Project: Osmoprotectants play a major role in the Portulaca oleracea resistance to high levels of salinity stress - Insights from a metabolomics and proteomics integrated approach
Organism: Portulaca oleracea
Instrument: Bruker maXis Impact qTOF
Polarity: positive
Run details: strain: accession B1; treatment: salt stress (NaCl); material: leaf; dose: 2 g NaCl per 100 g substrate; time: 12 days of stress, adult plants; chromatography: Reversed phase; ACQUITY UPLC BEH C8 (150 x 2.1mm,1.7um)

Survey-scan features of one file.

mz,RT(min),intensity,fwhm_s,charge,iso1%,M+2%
99.0,0.75,1.9e4,3,-,-,-
400.9,0.75,1.8e4,3,-,-,-
638.9,0.75,1.4e4,4,-,-,-
443.0,0.75,8.1e3,3,1,46,-
525.9,0.75,6.3e3,3,-,-,-
289.0,0.75,5.5e3,4,-,-,-
184.0,0.75,5.1e3,3,-,-,-
302.1,0.75,4.4e3,3,-,-,-
307.0,0.75,4.1e3,3,-,-,-
187.1,0.75,1.3e5,4,1,22,16
261.0,0.75,8.9e4,4,-,-,-
99.6,0.75,4.8e4,5,-,-,-
165.1,0.75,4.6e4,5,1,17,15
263.0,0.75,3.0e4,4,1,19,10
243.0,0.75,2.8e4,4,1,16,29
201.0,0.75,2.4e4,4,-,-,-
640.9,0.75,2.0e4,3,1,61,-
203.1,0.75,1.9e4,4,1,24,-
89.0,0.75,1.9e4,6,-,-,-
117.0,0.75,1.8e4,5,-,-,-
242.0,0.75,1.6e4,4,-,-,-
639.9,0.75,1.5e4,3,-,-,-
100.1,0.75,1.3e4,6,-,-,-
131.0,0.75,1.1e4,5,-,-,-
82.0,0.75,1.0e4,5,-,-,-
401.9,0.75,1.0e4,4,-,-,-
642.9,0.75,1.0e4,3,1,38,25
299.0,0.75,1.0e4,3,1,34,-
100.6,0.75,9.7e3,5,-,-,-
220.0,0.75,9.6e3,4,-,-,-
441.0,0.75,9.3e3,3,-,-,-
244.0,0.75,8.5e3,4,-,-,-
89.5,0.75,7.9e3,6,-,-,-
526.9,0.75,7.4e3,3,1,51,-
202.0,0.75,7.2e3,4,-,-,-
268.9,0.75,6.6e3,4,-,-,-
109.1,0.75,6.6e3,5,-,-,-
303.1,0.75,6.1e3,4,-,-,-
83.0,0.75,5.7e3,5,-,-,-
446.9,0.75,5.3e3,4,-,-,-
516.9,0.75,5.2e3,3,-,-,-
582.9,0.75,4.3e3,3,-,-,-
448.9,0.75,3.6e3,4,-,-,-
584.9,0.75,3.5e3,3,1,50,-
468.9,0.75,3.4e3,3,-,-,-
173.1,0.75,3.3e3,5,-,-,-
119.0,0.75,3.3e3,5,-,-,-
269.9,0.75,3.2e3,3,-,-,-
127.0,0.76,3.2e5,4,1,15,21
88.0,0.76,9.1e4,5,1,7,-
185.1,0.76,8.8e4,4,1,19,-
189.1,0.76,7.2e4,4,1,20,14
91.0,0.76,4.7e4,5,-,-,-
87.0,0.76,4.4e4,5,-,-,-
97.0,0.76,3.8e4,6,-,-,-
241.0,0.76,3.7e4,2,-,-,-
207.1,0.76,3.1e4,4,1,21,17
219.0,0.76,3.1e4,4,-,-,-
262.0,0.76,3.0e4,4,-,-,-
105.0,0.76,3.0e4,5,1,16,15
183.0,0.76,1.4e4,4,-,-,-
402.9,0.76,1.3e4,4,1,41,24
287.0,0.76,1.1e4,4,-,-,-
301.1,0.76,9.7e3,3,-,-,-
524.9,0.76,8.3e3,3,-,-,-
203.0,0.76,7.5e3,4,-,-,-
305.0,0.76,7.4e3,4,-,-,-
410.9,0.76,7.4e3,4,-,-,-
97.5,0.76,7.2e3,6,-,-,-
135.1,0.76,6.0e3,5,-,-,-
111.0,0.76,5.8e3,4,-,-,-
175.1,0.76,5.6e3,3,-,-,-
430.9,0.76,5.2e3,3,1,43,-
514.9,0.76,5.0e3,4,-,-,-
288.0,0.76,4.6e3,4,-,-,-
429.9,0.76,4.4e3,3,-,-,-
583.9,0.76,4.4e3,3,-,-,-
315.0,0.76,4.1e3,3,-,-,-
411.9,0.76,4.0e3,3,-,-,-
583.4,0.76,3.8e3,3,-,-,-
101.0,0.76,3.8e3,4,-,-,-
542.9,0.76,3.5e3,3,-,-,-
373.0,0.76,3.4e3,3,-,-,-
270.9,0.76,3.4e3,4,-,-,-
447.9,0.76,3.3e3,4,-,-,-
306.0,0.76,3.3e3,4,-,-,-
247.0,0.76,3.3e3,4,-,-,-
145.0,0.76,4.0e5,5,1,15,14
147.1,0.76,1.8e5,4,1,14,12
205.1,0.76,4.5e4,4,1,18,-
170.1,0.76,3.5e4,4,1,19,15
110.0,0.76,3.5e4,4,1,8,13
108.1,0.76,3.0e4,5,-,-,-
80.0,0.76,2.7e4,5,-,-,-
80.5,0.76,1.5e4,5,-,-,-
168.1,0.76,1.4e4,4,-,-,-
91.5,0.76,1.1e4,5,-,-,-
79.0,0.76,1.0e4,5,-,-,-
221.0,0.76,9.7e3,4,-,-,-
108.6,0.76,9.4e3,6,-,-,-
92.0,0.76,8.9e3,5,-,-,-
100.0,0.76,8.5e3,5,-,-,-
428.9,0.76,7.6e3,3,-,-,-
442.0,0.76,6.5e3,3,-,-,-
333.0,0.76,5.6e3,4,-,-,-
412.9,0.76,5.4e3,4,1,42,23
81.0,0.76,4.6e3,6,-,-,-
515.9,0.76,4.0e3,4,-,-,-
133.0,0.76,3.7e3,4,-,-,-
584.4,0.76,3.6e3,3,1,52,-
445.0,0.76,3.1e3,4,-,-,-
79.5,0.77,8.3e4,5,-,-,-
82.5,0.77,1.7e4,5,-,-,-
97.0,0.77,8.0e3,4,-,-,-
335.0,0.77,3.7e3,4,1,36,-
169.1,0.77,3.6e3,4,-,-,-
83.5,0.77,3.1e3,5,-,-,-
99.0,0.80,8.8e3,2,-,-,-
320.9,0.81,1.8e4,2,1,17,-
322.9,0.82,6.4e3,2,-,-,-
236.9,0.82,5.3e3,2,-,-,-
488.8,0.82,4.6e3,2,-,-,-
156.0,0.82,4.6e3,5,-,-,-
404.8,0.82,4.3e3,2,-,-,-
472.8,0.82,3.1e3,3,-,-,-
206.9,0.84,4.0e4,2,-,-,-
274.9,0.84,2.1e4,2,-,-,-
458.8,0.84,2.1e4,2,1,7,-
526.8,0.84,1.5e4,2,-,-,-
544.7,0.84,1.4e4,2,-,-,-
442.8,0.84,1.3e4,2,-,-,-
460.8,0.84,1.1e4,2,-,-,-
208.9,0.84,8.6e3,2,-,-,-
528.8,0.84,7.5e3,2,-,-,-
124.9,0.84,6.6e3,3,-,-,-
358.8,0.84,5.2e3,2,-,-,-
444.8,0.84,5.1e3,2,-,-,-
276.9,0.84,4.9e3,2,-,-,-
694.7,0.84,4.7e3,2,-,-,-
510.8,0.84,4.5e3,2,-,-,-
426.8,0.84,3.8e3,2,-,-,-
710.7,0.84,3.8e3,2,-,-,-
778.6,0.84,3.3e3,2,-,-,-
376.8,0.84,3.2e3,2,-,-,-
546.7,0.84,3.2e3,2,-,-,-
290.8,0.84,1.0e5,2,1,4,28
122.9,0.84,5.2e4,2,-,-,-
542.7,0.84,2.5e4,2,1,8,-
374.8,0.84,6.7e3,2,-,-,-
610.7,0.84,4.8e3,2,-,-,-
294.8,0.84,4.7e3,2,-,-,-
626.7,0.84,4.2e3,2,-,-,-
862.6,0.84,3.7e3,2,-,-,-
286.1,0.89,3.9e3,3,-,-,-
179.0,0.89,3.1e3,4,-,-,-
304.1,0.90,7.2e3,3,-,-,-
219.0,0.90,5.7e3,1,-,-,-
106.0,0.91,4.8e3,2,-,-,-
335.1,0.91,1.7e4,1,1,16,-
88.0,0.91,1.0e4,3,-,-,-
181.1,0.91,5.3e3,3,-,-,-
134.0,0.92,2.0e4,3,-,-,-
116.0,0.92,5.1e3,2,-,-,-
104.1,0.92,3.7e4,3,1,7,-
184.1,0.92,2.3e4,3,1,6,-
147.1,0.92,7.3e3,4,-,-,-
279.0,0.92,4.1e3,3,-,-,-
335.1,0.93,2.2e4,2,1,12,-
197.0,0.94,9.4e3,2,-,-,-
99.0,0.94,1.4e5,3,-,-,-
261.0,0.94,4.9e3,4,-,-,-
117.0,0.94,4.9e3,3,-,-,-
258.1,0.97,5.4e3,2,-,-,-
130.0,0.99,3.7e4,4,1,7,-
84.0,0.99,1.6e4,3,-,-,-
148.1,0.99,8.2e4,3,1,5,-
102.1,0.99,1.8e4,3,-,-,-
293.1,0.99,1.7e4,3,-,-,-
342.1,0.99,4.2e3,3,-,-,-
81.0,1.00,8.3e3,4,-,-,-
141.1,1.00,6.6e3,4,-,-,-
113.0,1.00,4.9e3,3,-,-,-
195.1,1.00,8.0e4,3,1,8,-
109.0,1.00,2.5e4,4,1,7,-
177.1,1.00,1.0e4,4,-,-,-
338.0,1.00,7.7e3,4,-,-,-
442.1,1.00,6.5e3,3,1,24,-
217.1,1.01,5.3e3,4,-,-,-
85.0,1.01,3.7e3,5,-,-,-
127.0,1.01,1.2e4,4,-,-,-
193.0,1.01,5.4e3,4,-,-,-
212.1,1.01,5.1e3,5,-,-,-
247.1,1.02,8.6e3,3,-,-,-
163.1,1.02,9.8e3,5,-,-,-
145.0,1.02,8.0e3,4,-,-,-
224.1,1.02,6.1e3,17,-,-,-
173.0,1.03,4.1e3,4,-,-,-
193.1,1.09,4.2e3,3,-,-,-
116.1,1.12,1.8e4,3,-,-,-
138.1,1.13,3.0e4,3,1,8,-
247.0,1.15,4.0e3,5,-,-,-
189.0,1.16,1.0e4,7,-,-,-
242.1,1.16,3.6e3,5,-,-,-
405.0,1.16,3.3e3,2,-,-,-
123.1,1.18,3.4e3,2,-,-,-
360.1,1.19,2.1e4,4,1,18,-
163.1,1.19,1.7e4,4,1,10,-
145.0,1.19,9.8e3,3,-,-,-
127.0,1.19,7.8e3,3,-,-,-
153.1,1.19,5.9e3,3,-,-,-
702.3,1.19,5.8e3,3,1,35,-
325.1,1.20,1.2e4,3,1,14,-
289.1,1.20,3.4e3,3,-,-,-
193.0,1.20,5.3e3,8,-,-,-
175.0,1.20,4.0e3,9,-,-,-
396.0,1.20,3.1e3,5,-,-,-
224.1,1.21,1.2e4,2,-,-,-
224.1,1.26,7.6e3,1,-,-,-
210.1,1.26,3.2e3,7,-,-,-
224.1,1.29,6.8e3,8,-,-,-
365.1,1.36,4.2e3,14,-,-,-
278.0,1.41,6.3e3,3,-,-,-
322.0,1.43,4.0e3,7,-,-,-
89.0,1.44,8.6e3,6,-,-,-
278.0,1.45,7.5e3,4,-,-,-
340.1,1.46,6.5e3,6,-,-,-
157.0,1.46,5.6e3,5,-,-,-
135.0,1.46,3.9e3,6,-,-,-
117.0,1.46,5.3e3,5,-,-,-
323.0,1.47,3.9e3,7,-,-,-
118.1,1.52,8.8e3,26,-,-,-
343.1,1.70,3.2e3,4,-,-,-
662.2,1.72,7.4e3,3,1,31,-
150.1,1.74,4.2e3,5,-,-,-
308.1,2.29,3.3e4,6,1,12,6
233.1,2.29,3.7e3,6,-,-,-
179.0,2.31,7.6e3,6,-,-,-
231.0,2.47,3.1e3,10,-,-,-
407.0,2.48,3.3e3,3,-,-,-
215.0,2.49,2.0e4,10,-,-,-
394.0,2.53,9.4e3,10,1,19,-
438.0,2.53,8.7e3,10,-,-,-
308.0,2.53,3.9e3,7,-,-,-
402.1,2.54,7.5e3,9,-,-,-
176.0,2.54,6.3e3,7,-,-,-
439.0,2.54,5.2e3,10,-,-,-
409.0,2.54,3.5e3,10,-,-,-
129.0,2.54,5.2e4,7,-,-,-
193.0,2.54,4.9e4,7,-,-,-
139.0,2.54,3.4e4,7,1,7,-
111.0,2.54,1.2e4,7,-,-,-
385.1,2.55,3.7e3,5,-,-,-
147.0,2.56,3.7e4,7,-,-,-
210.1,2.56,3.3e4,8,1,9,-
175.0,2.56,8.8e4,6,-,-,-
157.0,2.56,2.3e4,7,-,-,-
194.0,2.56,4.4e3,7,-,-,-
130.0,2.56,3.4e3,6,-,-,-
154.1,2.62,1.8e4,6,1,10,-
137.1,2.64,2.4e4,6,1,10,-
121.1,2.71,5.4e3,208,-,-,-
227.0,2.74,5.4e3,8,-,-,-
187.0,2.74,4.2e3,7,-,-,-
222.1,2.76,7.2e3,7,-,-,-
86.1,3.34,4.0e3,7,-,-,-
86.1,3.61,4.4e3,8,-,-,-
137.1,3.62,7.0e4,9,1,10,-
168.1,3.62,4.4e4,9,1,11,-
121.1,4.32,4.0e3,2,-,-,-
224.1,4.75,3.3e4,7,1,16,-
664.1,4.83,9.3e3,3,1,26,-
123.1,4.84,3.2e3,3,-,-,-
102.1,4.86,3.1e3,4,-,-,-
307.1,5.00,4.4e3,4,-,-,-
121.1,5.00,5.7e3,49,-,-,-
532.2,5.07,3.4e3,6,-,-,-
268.1,5.29,3.9e3,4,-,-,-
664.2,5.34,5.4e3,4,1,31,-
121.1,5.35,5.4e3,44,-,-,-
704.2,5.37,3.4e3,4,-,-,-
194.1,5.38,8.7e3,24,-,-,-
664.2,5.66,4.4e3,4,1,38,-
287.1,5.76,4.3e3,4,-,-,-
796.3,5.76,4.3e3,3,1,38,-
194.1,5.88,8.6e3,6,-,-,-
166.1,5.92,9.8e3,4,-,-,-
120.1,5.92,2.1e4,4,-,-,-
141.1,5.95,3.5e3,4,-,-,-
325.1,5.96,4.8e3,4,-,-,-
796.3,5.97,3.6e3,3,-,-,-
458.2,6.07,5.4e3,3,1,28,-
458.2,6.18,3.7e3,3,-,-,-
355.2,6.35,7.5e3,3,1,18,-
182.1,6.35,5.5e3,3,-,-,-
171.1,6.41,5.8e3,3,-,-,-
622.2,6.43,5.3e3,3,-,-,-
163.0,6.43,3.4e3,4,-,-,-
182.1,6.48,7.5e3,4,-,-,-
337.1,6.48,4.2e3,4,-,-,-
355.2,6.48,1.1e4,4,1,20,-
377.1,6.49,3.7e3,3,-,-,-
355.1,6.51,4.2e3,6,-,-,-
1002.3,6.53,3.4e3,4,-,-,-
137.1,6.54,2.0e4,4,1,13,-
263.1,6.54,7.9e3,3,-,-,-
650.3,6.54,7.3e3,4,1,34,-
334.2,6.54,9.5e4,4,1,17,3
155.1,6.54,1.8e4,4,1,8,-
317.1,6.54,8.7e3,4,-,-,-
281.1,6.54,6.3e3,4,-,-,-
180.1,6.54,4.2e3,5,-,-,-
179.1,6.55,3.3e3,4,-,-,-
339.1,6.55,9.5e3,6,1,22,-
686.2,6.55,3.2e3,5,-,-,-
655.2,6.56,3.4e3,6,-,-,-
163.0,6.64,7.7e3,5,-,-,-
121.1,6.65,5.0e3,65,-,-,-
345.1,6.81,4.6e3,3,-,-,-
239.1,6.81,4.5e3,4,-,-,-
433.1,6.81,3.9e3,3,-,-,-
375.1,6.82,4.5e3,4,-,-,-
339.2,6.89,3.4e3,5,-,-,-
188.1,6.93,1.6e5,4,1,12,1
205.1,6.93,5.0e4,3,1,14,-
409.2,6.93,1.2e4,3,1,30,-
146.1,6.93,1.2e4,3,-,-,-
159.1,6.93,4.1e3,4,-,-,-
318.2,7.00,5.4e3,3,-,-,-
323.1,7.00,5.0e3,4,-,-,-
345.1,7.00,3.1e3,4,-,-,-
241.1,7.08,6.2e3,4,-,-,-
223.1,7.08,4.4e3,4,-,-,-
121.1,7.10,5.6e3,109,-,-,-
283.2,7.15,5.3e3,4,-,-,-
147.0,7.24,7.2e3,12,-,-,-
208.1,7.38,5.4e3,4,-,-,-
223.1,7.41,3.5e3,3,-,-,-
434.2,7.41,6.8e3,3,1,28,-
255.1,7.42,8.1e3,4,-,-,-
163.0,7.45,3.9e3,4,-,-,-
177.1,7.46,5.2e3,6,-,-,-
209.1,7.47,3.2e3,3,-,-,-
699.2,7.54,2.1e4,3,1,51,23
192.0,7.54,1.3e4,3,-,-,-
333.1,7.54,7.4e3,4,-,-,-
388.1,7.54,3.2e3,4,-,-,-
350.1,7.54,2.1e5,3,1,17,5
106.1,7.54,2.0e4,3,1,9,-
160.0,7.54,1.6e4,3,-,-,-
174.1,7.54,1.4e4,3,1,11,-
191.1,7.54,7.9e3,3,-,-,-
372.1,7.54,4.4e3,4,-,-,-
738.3,7.55,4.0e3,2,-,-,-
209.1,7.57,5.5e3,3,-,-,-
682.2,7.62,3.7e3,4,1,55,-
147.0,7.65,4.5e3,3,-,-,-
379.1,7.66,4.0e3,1,-,-,-
990.3,7.68,3.3e3,4,1,38,-
374.1,7.69,1.9e4,3,1,18,-
395.1,7.69,3.8e3,4,-,-,-
195.1,7.69,1.4e4,4,1,14,-
379.1,7.69,7.7e3,3,1,23,-
177.1,7.69,7.6e3,4,-,-,-
175.1,7.70,4.7e3,3,-,-,-
406.2,7.73,1.0e4,4,1,25,-
427.1,7.73,3.1e3,6,-,-,-
227.1,7.74,1.6e4,6,1,15,-
411.2,7.74,7.3e3,4,1,30,-
225.1,7.75,6.2e3,4,-,-,-
409.2,7.75,4.5e3,4,-,-,-
149.0,7.83,5.2e3,14,-,-,-
225.1,7.88,4.3e3,4,-,-,-
666.2,7.97,8.2e3,4,1,41,-
504.2,7.97,5.9e3,3,-,-,-
177.1,7.98,5.1e3,5,-,-,-
844.2,8.00,3.5e3,3,1,47,-
209.2,8.03,3.2e3,2,-,-,-
209.1,8.05,7.8e3,4,-,-,-
375.1,8.08,4.5e3,5,-,-,-
345.1,8.09,7.8e3,5,1,22,-
990.3,8.10,1.7e4,4,1,53,23
696.2,8.10,6.2e3,4,1,45,-
610.3,8.27,3.5e3,4,-,-,-
382.1,8.30,8.0e3,4,-,-,-
858.2,8.35,1.5e4,4,1,47,20
339.1,8.35,6.0e3,5,-,-,-
223.1,8.35,4.0e3,4,-,-,-
325.1,8.35,4.0e3,2,-,-,-
828.2,8.36,7.7e3,4,1,49,-
177.1,8.36,4.0e3,3,-,-,-
225.1,8.38,1.0e4,4,1,19,-
177.1,8.38,4.6e3,4,-,-,-
349.1,8.38,3.1e3,5,-,-,-
1004.3,8.42,4.8e4,4,-,-,-
219.1,8.57,3.2e3,3,-,-,-
1004.3,8.58,1.1e4,4,-,-,-
289.2,8.58,4.5e3,4,-,-,-
872.3,8.62,4.6e3,4,1,49,-
534.2,8.63,3.5e3,3,-,-,-
241.1,8.65,3.6e3,3,-,-,-
